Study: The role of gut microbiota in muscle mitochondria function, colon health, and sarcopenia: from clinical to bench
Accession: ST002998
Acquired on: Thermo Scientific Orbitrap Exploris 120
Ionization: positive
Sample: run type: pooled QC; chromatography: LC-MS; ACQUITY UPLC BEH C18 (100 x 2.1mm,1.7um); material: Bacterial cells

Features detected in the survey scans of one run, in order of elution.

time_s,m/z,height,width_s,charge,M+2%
231,251.1,4.3e5,3,-,-
232,517.3,3.5e6,4,1,-
232,252.1,2.9e6,11,-,-
232,431.2,2.1e6,5,-,-
232,821.4,1.8e6,7,1,17
232,529.3,1.7e6,3,1,-
232,154.1,1.6e6,3,-,-
232,373.2,9.2e5,4,-,-
232,323.1,8.6e5,4,1,-
232,698.3,8.5e5,4,-,-
232,405.2,8.0e5,5,-,-
232,825.4,7.8e5,5,1,-
232,597.3,7.4e5,3,-,-
232,816.9,6.4e5,4,1,-
232,825.9,6.2e5,5,-,-
232,597.8,5.8e5,9,-,-
232,1054.5,5.8e5,5,-,-
232,1054.0,5.8e5,4,1,-
232,890.9,5.8e5,5,-,-
232,828.4,5.7e5,4,-,-
232,817.4,5.5e5,3,-,-
233,242.1,3.8e6,5,-,-
233,290.1,2.9e6,4,1,-
233,590.8,1.4e6,3,-,-
233,295.1,1.3e6,5,-,-
233,268.1,1.1e6,7,-,-
233,677.3,6.6e5,5,-,-
233,482.3,6.6e5,5,-,-
233,426.2,6.4e5,3,-,-
233,240.1,6.0e5,3,-,-
233,635.2,4.8e5,9,-,-
233,763.3,5.4e6,3,1,12
233,388.3,2.5e6,4,-,-
233,590.3,1.8e6,4,1,-
233,257.1,1.4e6,5,-,-
233,471.3,1.4e6,5,-,-
233,309.1,9.5e5,3,-,-
233,586.3,9.4e5,3,-,-
233,554.3,8.5e5,5,-,-
233,841.4,6.7e5,4,1,-
233,665.3,6.6e5,3,1,-
233,371.2,5.5e5,10,-,-
233,713.4,5.3e5,3,-,-
234,589.3,1.4e6,5,-,-
234,553.8,1.4e6,5,-,-
234,396.2,9.6e5,5,-,-
234,205.1,8.2e5,4,-,-
234,395.2,7.4e5,5,-,-
234,770.4,7.1e5,4,1,-
234,545.3,6.9e5,6,-,-
234,306.1,6.2e5,9,-,-
234,549.1,6.0e5,3,1,-
234,346.2,5.7e5,5,-,-
234,588.3,5.1e5,5,-,-
234,558.2,4.3e5,5,-,-
235,422.2,6.6e6,5,-,-
235,88.0,5.6e6,3,-,-
235,562.3,4.8e6,3,1,-
235,476.2,4.2e6,3,1,13
235,226.1,3.3e6,3,-,-
235,116.0,2.8e6,3,-,-
235,462.2,2.2e6,3,1,-
235,390.2,1.5e6,3,-,-
235,74.0,1.3e6,4,-,-
235,533.3,9.7e5,3,-,-
235,271.1,9.6e5,3,-,-
235,657.3,8.6e5,3,-,-
235,582.8,8.4e5,5,-,-
235,646.7,8.4e5,4,1,-
235,800.4,7.7e5,5,1,-
235,407.2,5.3e5,5,-,-
235,720.4,5.1e5,7,-,-
235,589.8,4.8e5,5,-,-
235,318.1,6.9e6,3,1,-
235,970.0,3.7e6,5,1,-
235,969.5,3.2e6,5,1,-
235,436.2,3.0e6,3,1,-
235,343.2,2.9e6,3,-,-
235,263.2,2.2e6,4,-,-
235,341.2,1.6e6,4,-,-
235,797.4,1.2e6,5,1,-
235,393.1,1.0e6,3,-,-
235,289.2,1.0e6,5,-,-
235,661.3,1.0e6,5,1,-
235,625.8,8.4e5,5,-,-
235,1100.5,7.2e5,4,-,-
235,696.3,6.2e5,5,-,-
235,263.7,6.1e5,4,-,-
235,185.1,5.9e5,5,-,-
235,1100.0,5.8e5,3,1,-
235,675.1,5.7e5,3,-,-
236,375.2,5.0e6,4,-,-
236,417.2,3.2e6,5,1,-
236,333.2,3.1e6,6,1,-
236,907.5,2.2e6,3,1,16
236,523.2,1.2e6,3,-,-
236,648.3,1.2e6,3,1,-
236,626.4,1.1e6,6,1,-
236,484.2,1.0e6,5,-,-
236,661.9,1.0e6,4,-,-
236,259.6,9.9e5,4,-,-
236,642.8,8.1e5,3,-,-
236,651.3,7.6e5,4,-,-
236,574.3,6.4e5,3,1,-
236,400.7,4.7e5,3,-,-
237,408.2,3.7e6,7,-,-
237,868.4,2.6e6,3,1,14
237,374.2,1.9e6,11,-,-
237,231.1,1.9e6,3,-,-
237,629.3,1.6e6,5,-,-
237,612.1,1.1e6,3,-,-
237,742.4,8.9e5,5,1,-
237,890.4,8.0e5,3,-,-
237,631.8,7.9e5,3,-,-
237,632.3,6.3e5,10,-,-
237,559.3,6.2e5,4,-,-
237,378.1,5.8e5,3,-,-
237,1005.0,5.1e5,4,-,-
237,722.3,4.8e5,3,-,-
237,493.2,4.5e5,3,-,-
237,1004.5,4.4e5,5,-,-
237,348.1,6.1e6,4,1,-
237,387.2,2.6e6,3,-,-
237,517.3,1.4e6,3,-,-
237,180.1,1.3e6,5,-,-
237,542.3,1.1e6,3,-,-
237,635.3,8.9e5,7,-,-
237,671.4,8.5e5,5,1,-
237,723.4,8.2e5,8,-,-
237,573.3,8.1e5,3,-,-
237,519.3,7.3e5,6,-,-
237,762.4,6.9e5,3,-,-
237,602.3,6.6e5,3,1,-
237,731.9,6.3e5,4,-,-
237,656.3,5.3e5,7,-,-
237,1005.5,4.5e5,9,-,-
237,775.9,4.4e5,3,-,-
238,1136.7,4.4e6,3,1,25
238,579.8,4.0e6,3,1,-
238,580.3,2.4e6,3,-,-
238,660.8,9.0e5,5,-,-
238,476.3,8.4e5,9,-,-
238,515.3,7.3e5,3,-,-
238,686.3,6.9e5,3,-,-
238,314.2,6.0e5,6,-,-
238,697.4,5.8e5,2,-,-
238,232.1,5.6e5,3,-,-
238,652.8,5.0e5,3,-,-
239,440.2,2.7e6,3,-,-
239,722.8,1.1e6,4,-,-
239,551.3,1.1e6,7,-,-
239,360.7,9.0e5,3,-,-
239,241.1,8.2e5,6,-,-
239,169.1,6.1e5,4,-,-
239,511.2,5.8e5,8,-,-
239,589.3,5.7e5,5,-,-
239,690.4,5.8e6,4,1,8
239,285.1,2.9e6,3,-,-
239,590.2,2.0e6,3,1,-
239,534.3,1.5e6,3,1,-
239,347.2,1.1e6,7,-,-
239,700.3,1.1e6,3,1,-
239,725.8,8.7e5,4,-,-
239,660.3,7.9e5,5,-,-
239,910.4,6.8e5,5,1,27
239,704.3,6.2e5,3,-,-
239,639.3,6.2e5,5,-,-
240,235.1,5.8e6,3,-,-
240,303.2,3.5e6,6,-,-
240,343.2,2.5e6,3,-,-
240,227.1,2.0e6,3,-,-
240,596.4,1.7e6,4,1,-
240,611.3,1.6e6,6,-,-
240,604.3,9.1e5,5,-,-
240,729.3,7.8e5,3,-,-
240,714.9,6.4e5,3,-,-
240,301.1,6.4e5,6,-,-
240,715.4,4.9e5,4,-,-
240,726.3,4.5e5,6,-,-
240,684.3,4.4e5,5,-,-
241,490.2,6.3e6,3,1,-
241,271.1,6.1e6,3,-,-
241,336.1,4.5e6,3,1,-
241,757.4,1.2e6,7,1,19
241,316.1,9.1e5,5,-,-
241,1050.5,7.3e5,4,1,-
241,935.5,7.2e5,4,1,-
241,599.3,7.0e5,6,-,-
241,512.2,6.8e5,3,-,-
241,479.3,6.5e5,9,-,-
241,723.9,6.2e5,6,-,-
241,685.3,5.5e5,5,-,-
241,1051.0,5.2e5,5,1,-
241,514.3,4.8e5,4,-,-
241,329.2,5.5e6,3,1,-
241,272.1,5.3e6,3,-,-
241,544.8,2.5e6,4,1,-
241,318.1,2.2e6,3,-,-
241,669.9,1.7e6,4,-,-
241,545.3,1.5e6,4,-,-
241,397.3,1.2e6,3,1,24
241,325.0,1.0e6,3,-,-
241,888.9,8.5e5,3,1,-
241,442.2,8.3e5,4,-,-
241,899.9,6.6e5,4,-,-
241,900.4,5.4e5,5,-,-
241,351.2,5.3e5,7,-,-
242,856.4,4.0e6,3,1,13
242,615.3,3.6e6,5,1,16
242,310.1,3.5e6,4,1,-
242,556.3,2.6e6,3,1,30
242,669.3,2.1e6,5,1,-
242,612.4,1.5e6,5,1,-
242,221.1,1.5e6,3,-,-
242,897.4,1.5e6,4,1,-
242,403.2,1.4e6,7,-,-
242,897.9,1.3e6,4,-,-
242,699.4,1.2e6,4,-,-
242,292.1,1.1e6,4,-,-
242,878.4,1.0e6,3,1,-
242,335.2,8.1e5,5,-,-
242,346.2,8.0e5,3,-,-
242,289.2,7.9e5,4,-,-
242,889.4,7.6e5,4,-,-
242,531.2,7.0e5,3,-,-
242,791.4,6.2e5,4,1,-
242,736.4,6.0e5,4,1,-
242,217.1,4.8e5,6,-,-
243,608.3,3.4e6,5,1,-
243,610.3,3.4e6,4,-,-
243,317.1,2.4e6,5,-,-
243,628.3,2.1e6,3,1,-
243,527.3,1.8e6,5,-,-
243,436.2,1.7e6,7,-,-
243,699.9,9.8e5,5,-,-
243,345.2,7.1e5,5,-,-
243,585.3,6.7e5,8,-,-
243,259.1,4.4e6,5,-,-
243,231.1,4.0e6,3,-,-
243,355.2,3.9e6,5,1,-
243,376.2,3.1e6,5,1,-
243,275.1,2.8e6,5,-,-
243,756.4,2.4e6,3,-,-
243,414.2,2.0e6,3,-,-
243,587.3,1.5e6,4,1,-
243,587.8,1.2e6,3,-,-
243,374.2,1.1e6,5,-,-
243,778.3,1.1e6,3,1,-
243,854.4,8.8e5,3,1,-
243,517.3,8.2e5,4,-,-
243,928.4,8.0e5,3,1,20
243,414.7,7.4e5,3,-,-
243,211.1,7.2e5,4,-,-
243,502.2,6.1e5,8,-,-
243,302.1,5.8e5,5,-,-
243,473.2,5.8e5,12,-,-
243,1151.6,4.8e5,4,1,-
243,332.1,4.6e5,13,-,-
243,434.2,4.4e5,5,-,-
243,480.2,4.3e5,5,-,-
244,561.2,3.8e6,3,1,-
244,454.3,3.1e6,5,1,29
244,213.1,2.1e6,5,1,-
244,359.2,2.0e6,3,-,-
244,716.3,2.0e6,4,1,-
244,361.2,1.9e6,3,-,-
244,906.4,1.8e6,5,1,-
244,418.1,1.4e6,5,-,-
244,273.1,1.3e6,5,-,-
244,227.7,1.1e6,5,-,-
244,430.2,1.0e6,3,-,-
244,582.8,9.3e5,5,-,-
244,535.2,7.6e5,3,1,-
244,187.1,7.3e5,3,-,-
244,176.1,7.2e5,3,-,-
244,468.3,6.4e5,4,-,-
244,457.3,5.6e5,3,-,-
244,730.3,5.0e5,3,-,-
245,205.1,5.1e6,3,1,-
245,408.2,3.1e6,3,-,-
245,740.4,2.3e6,3,1,-
245,227.1,2.3e6,3,-,-
245,375.2,2.0e6,3,-,-
245,837.5,2.0e6,3,1,12
245,446.3,1.7e6,3,-,-
245,687.4,1.6e6,5,1,-
245,943.5,1.5e6,3,1,-
245,371.2,1.4e6,3,-,-
245,783.4,9.8e5,3,1,-
245,459.2,8.2e5,3,-,-
245,460.3,8.1e5,10,-,-
245,681.3,6.0e5,5,-,-
245,190.1,6.5e6,3,-,-
245,528.3,5.2e6,3,-,-
245,419.2,4.5e6,4,-,-
245,262.1,4.2e6,7,-,-
245,370.7,3.4e6,3,-,-
245,713.4,2.7e6,3,1,-
245,419.7,2.3e6,4,-,-
245,413.2,1.9e6,4,-,-
245,463.2,1.8e6,3,-,-
245,611.8,1.8e6,3,-,-
245,447.2,9.9e5,3,-,-
245,173.1,8.9e5,3,-,-
245,433.2,7.7e5,9,-,-
245,401.2,6.0e5,3,-,-
245,412.2,6.0e5,5,-,-
245,922.4,5.1e5,4,1,-
246,632.3,3.0e6,3,1,30
246,611.3,2.8e6,3,-,-
246,315.2,2.1e6,3,-,-
246,844.4,2.1e6,3,1,11
246,678.3,2.0e6,3,1,-
246,530.2,7.7e5,4,-,-
246,872.5,4.3e5,3,-,-
247,646.3,6.5e6,5,1,11
247,293.1,2.7e6,3,-,-
247,465.2,2.4e6,3,-,-
247,575.3,1.7e6,3,-,-
247,278.1,1.7e6,3,-,-
247,296.1,1.5e6,3,-,-
247,798.3,1.1e6,3,1,-
247,316.1,8.1e5,3,-,-
247,268.1,7.4e5,5,-,-
247,431.2,6.9e5,3,-,-
247,192.1,5.9e5,4,-,-
247,483.2,5.3e5,3,-,-
247,178.1,4.9e5,3,-,-
247,280.1,2.5e6,5,1,-
247,381.1,2.5e6,4,-,-
247,464.2,2.2e6,3,-,-
247,191.1,1.4e6,3,-,-
247,511.3,1.4e6,4,-,-
247,282.1,1.1e6,4,-,-
247,667.4,8.0e5,5,-,-
247,802.3,6.9e5,5,1,-
247,717.9,6.8e5,3,1,-
247,264.1,5.6e5,4,-,-
247,718.4,4.9e5,5,-,-
248,382.7,2.5e6,3,-,-
248,558.3,2.3e6,3,1,-
248,724.4,1.9e6,3,1,-
248,532.2,1.7e6,4,1,-
248,568.3,1.5e6,6,1,-
248,501.2,1.3e6,3,-,-
248,600.3,1.2e6,3,-,-
248,529.3,1.2e6,5,-,-
248,383.2,1.1e6,3,-,-
248,724.9,1.1e6,3,-,-
248,411.2,1.0e6,5,-,-
248,348.1,8.3e5,3,-,-
248,331.1,6.4e5,3,-,-
248,72.1,5.5e5,4,-,-
248,341.2,5.3e5,6,-,-
248,719.3,4.7e5,4,-,-
249,764.4,4.9e6,4,1,16
249,696.3,3.7e6,3,1,8
249,594.2,2.3e6,3,1,5
249,572.3,1.7e6,4,-,-
249,649.8,1.4e6,4,1,-
249,414.2,1.2e6,3,-,-
249,247.1,1.1e6,3,-,-
249,650.3,9.2e5,4,1,-
249,787.4,7.5e5,3,1,-
249,435.2,6.9e5,3,-,-
249,772.9,6.1e5,6,1,-
249,1135.5,5.7e5,3,1,-
249,686.3,5.6e5,3,-,-
249,707.8,4.6e5,4,-,-
249,750.4,4.4e5,4,-,-
249,477.2,4.3e6,3,1,-
249,329.2,3.6e6,3,-,-
249,504.2,1.8e6,3,1,-
249,362.2,1.5e6,5,-,-
249,572.8,9.3e5,3,-,-
249,440.2,8.4e5,3,-,-
249,518.2,7.9e5,13,-,-
249,221.1,7.4e5,3,-,-
249,560.2,7.0e5,4,-,-
249,879.4,6.7e5,5,1,-
249,761.3,5.7e5,4,-,-
249,525.3,5.3e5,3,-,-
249,197.1,5.3e5,4,-,-
249,629.4,5.0e5,3,-,-
250,644.3,4.8e6,3,1,-
250,657.8,3.5e6,3,-,-
250,463.2,1.6e6,3,-,-
250,173.0,1.5e6,3,-,-
250,543.2,9.5e5,3,-,-
250,390.2,7.2e5,3,-,-
250,509.3,6.5e5,4,-,-
250,488.3,5.5e5,4,-,-
250,99.0,5.2e5,3,-,-
250,761.8,5.0e5,5,-,-
250,773.4,4.5e5,7,-,-
251,587.3,6.3e6,3,1,6
251,415.2,3.2e6,3,-,-
251,420.2,1.1e6,3,-,-
251,801.4,1.0e6,4,-,-
251,372.2,8.2e5,3,-,-
